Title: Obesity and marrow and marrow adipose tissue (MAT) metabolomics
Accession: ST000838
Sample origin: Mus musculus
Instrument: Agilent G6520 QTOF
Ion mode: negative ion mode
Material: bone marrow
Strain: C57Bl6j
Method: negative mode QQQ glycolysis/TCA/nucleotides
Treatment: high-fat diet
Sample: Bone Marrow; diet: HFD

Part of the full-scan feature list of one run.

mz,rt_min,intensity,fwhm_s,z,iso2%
509.291,2.96,1.7e5,11,1,-
248.974,2.96,4.8e4,16,1,-
533.289,2.96,1.9e4,10,1,-
531.275,2.98,8.9e4,11,1,-
351.223,2.98,2.0e4,10,1,-
349.275,2.98,1.8e4,11,1,-
253.219,2.99,1.6e6,10,1,-
347.261,2.99,8.2e4,11,1,-
381.217,2.99,1.4e4,11,1,-
383.236,2.99,1.3e4,11,1,-
343.230,3.01,2.0e5,10,1,-
345.245,3.01,8.8e4,11,1,-
507.275,3.01,8.5e4,11,1,-
241.218,3.01,7.7e4,11,1,-
251.203,3.01,6.1e4,11,1,-
483.276,3.01,3.1e4,11,1,-
379.207,3.01,1.7e4,10,1,-
249.186,3.02,2.1e4,8,1,-
357.212,3.04,2.5e4,13,-,-
239.202,3.04,6.8e3,10,1,-
319.230,3.06,7.9e5,11,1,-
227.203,3.06,4.8e5,11,1,2
321.244,3.06,1.7e5,11,1,-
355.206,3.06,4.4e4,13,1,-
323.260,3.06,3.5e4,11,1,-
225.187,3.07,1.1e5,12,1,-
317.214,3.07,2.3e4,14,1,-
278.056,3.07,1.4e4,36,-,-
363.255,3.07,7.7e3,30,1,-
242.080,3.09,2.9e4,47,-,-
223.171,3.11,2.1e4,14,1,-
213.187,3.11,1.2e4,13,-,-
243.198,3.11,8.4e3,12,1,-
258.064,3.11,8.0e3,23,-,-
256.061,3.14,1.9e4,15,-,-
295.229,3.16,4.1e5,15,1,-
331.206,3.16,2.3e4,15,1,-
547.271,3.16,8.8e3,14,1,18
199.171,3.17,6.4e4,14,1,-
130.088,3.19,3.5e5,38,1,1
